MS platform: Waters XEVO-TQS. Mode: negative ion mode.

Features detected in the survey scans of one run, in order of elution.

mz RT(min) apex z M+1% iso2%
168.883 2.15 3.0e6 - - -
284.310 2.15 2.8e6 - - -
168.563 2.15 2.5e6 - - -
168.947 2.15 2.5e6 - - -
632.476 2.15 2.5e6 - - -
169.075 2.15 2.1e6 - - -
168.691 2.15 1.9e6 - - -
201.278 2.15 1.9e6 - - -
199.869 2.20 1.2e7 - - -
199.293 2.20 6.3e6 - - -
197.180 2.20 5.6e6 - - -
153.966 2.20 5.2e6 - - -
255.886 2.20 5.1e6 - - -
153.774 2.20 4.8e6 - - -
256.014 2.20 4.1e6 - - -
201.918 2.20 3.2e6 - - -
123.747 2.20 2.9e6 - - -
258.063 2.20 2.9e6 - - -
164.529 2.20 2.6e6 - - -
155.502 2.20 2.5e6 - - -
253.261 2.20 1.6e6 - - -
252.813 2.20 1.4e6 - - -
199.741 2.24 1.2e7 - - -
199.485 2.24 1.1e7 - - -
183.032 2.24 1.1e7 - - -
199.677 2.24 1.1e7 - - -
197.244 2.24 1.1e7 - - -
199.933 2.24 1.1e7 - - -
199.549 2.24 1.0e7 - - -
199.997 2.24 1.0e7 - - -
196.156 2.24 9.5e6 - - -
198.141 2.24 8.8e6 - - -
183.160 2.24 8.5e6 - - -
200.061 2.24 8.5e6 - - -
195.260 2.24 7.9e6 - - -
162.865 2.24 7.7e6 - - -
162.545 2.24 7.5e6 - - -
199.421 2.24 7.3e6 - - -
162.673 2.24 7.1e6 - - -
162.929 2.24 7.1e6 - - -
185.016 2.24 7.0e6 - - -
184.760 2.24 6.4e6 - - -
199.357 2.24 6.2e6 - - -
162.353 2.24 5.8e6 - - -
184.824 2.24 5.2e6 - - -
164.786 2.24 5.1e6 - - -
164.914 2.24 4.9e6 - - -
164.722 2.24 4.7e6 - - -
153.838 2.24 4.5e6 - - -
200.125 2.24 4.3e6 - - -
199.229 2.24 4.2e6 - - -
153.710 2.24 4.1e6 - - -
155.951 2.24 4.1e6 - - -
164.978 2.24 4.1e6 - - -
153.646 2.24 3.7e6 - - -
153.582 2.24 3.6e6 - - -
136.936 2.24 3.5e6 - - -
114.976 2.24 3.4e6 - - -
172.788 2.24 3.4e6 - - -
136.744 2.24 3.0e6 - - -
170.868 2.24 2.9e6 - - -
155.823 2.24 2.6e6 - - -
199.165 2.24 2.6e6 - - -
170.740 2.24 2.5e6 - - -
168.627 2.24 2.5e6 - - -
170.548 2.24 2.5e6 - - -
425.784 2.24 2.2e6 - - -
158.575 2.24 1.9e6 - - -
174.709 2.24 1.9e6 - - -
257.295 2.24 1.9e6 - - -
164.401 2.24 1.8e6 - - -
168.499 2.24 1.7e6 - - -
132.710 2.24 1.6e6 - - -
165.234 2.24 1.5e6 - - -
134.887 2.28 1.2e7 - - -
134.951 2.28 1.2e7 - - -
134.695 2.28 1.2e7 - - -
134.823 2.28 1.2e7 - - -
135.015 2.28 1.1e7 - - -
160.816 2.28 1.0e7 - - -
134.759 2.28 9.8e6 - - -
160.880 2.28 9.3e6 - - -
160.688 2.28 9.1e6 - - -
160.624 2.28 9.1e6 - - -
162.609 2.28 8.4e6 - - -
160.944 2.28 7.9e6 - - -
160.752 2.28 7.8e6 - - -
135.079 2.28 7.6e6 - - -
134.567 2.28 7.6e6 - - -
134.503 2.28 7.2e6 - - -
163.057 2.28 7.0e6 - - -
161.008 2.28 7.0e6 - - -
160.560 2.28 6.7e6 - - -
160.496 2.28 6.5e6 - - -
185.144 2.28 6.4e6 - - -
134.375 2.28 6.3e6 - - -
160.368 2.28 6.1e6 - - -
162.417 2.28 5.9e6 - - -
161.072 2.28 5.9e6 - - -
134.439 2.28 5.7e6 - - -
